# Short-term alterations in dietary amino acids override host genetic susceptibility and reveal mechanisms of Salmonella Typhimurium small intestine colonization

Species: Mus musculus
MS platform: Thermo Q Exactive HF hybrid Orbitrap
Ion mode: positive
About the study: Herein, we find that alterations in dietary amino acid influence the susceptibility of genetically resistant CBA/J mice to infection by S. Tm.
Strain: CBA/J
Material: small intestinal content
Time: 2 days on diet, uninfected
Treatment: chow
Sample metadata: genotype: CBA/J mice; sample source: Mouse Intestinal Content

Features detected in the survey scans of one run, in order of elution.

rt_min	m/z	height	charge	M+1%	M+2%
1.30	374.217	6.5e5	-	-	-
1.30	422.238	5.8e5	-	-	-
1.30	332.170	5.1e5	-	-	-
1.30	367.012	5.0e5	-	-	-
1.30	566.317	4.4e5	-	-	-
1.30	273.170	4.4e5	-	-	-
1.30	336.311	4.3e5	-	-	-
1.31	101.060	7.0e5	-	-	-
1.31	141.091	5.8e5	-	-	-
1.31	406.207	4.4e5	-	-	-
1.31	332.207	6.3e5	-	-	-
1.31	508.275	5.9e5	1	35	-
1.31	81.070	5.1e5	-	-	-
1.31	394.207	4.3e5	-	-	-
1.32	376.233	1.2e6	1	20	-
1.32	290.196	5.5e5	-	-	-
1.32	311.185	4.9e5	-	-	-
1.32	408.259	4.8e5	-	-	-
1.32	274.165	1.4e6	1	14	-
1.32	364.233	1.2e6	-	-	-
1.32	91.055	4.7e5	-	-	-
1.33	211.133	9.2e5	1	16	-
1.33	293.196	8.6e5	-	-	-
1.33	320.207	8.4e5	-	-	-
1.33	167.107	6.5e5	-	-	-
1.33	153.091	6.4e5	-	-	-
1.33	279.093	6.1e5	-	-	-
1.33	272.149	6.0e5	-	-	-
1.33	310.222	6.0e5	-	-	-
1.33	197.154	4.7e5	-	-	-
1.33	346.186	4.5e5	-	-	-
1.33	526.431	4.5e5	-	-	-
1.33	450.269	8.6e5	-	-	-
1.33	246.170	5.6e5	-	-	-
1.33	368.043	1.2e6	-	-	-
1.33	232.133	8.1e5	-	-	-
1.33	213.112	4.7e5	-	-	-
1.33	353.032	4.4e5	-	-	-
1.34	349.273	1.1e6	1	28	-
1.34	536.274	5.9e5	-	-	-
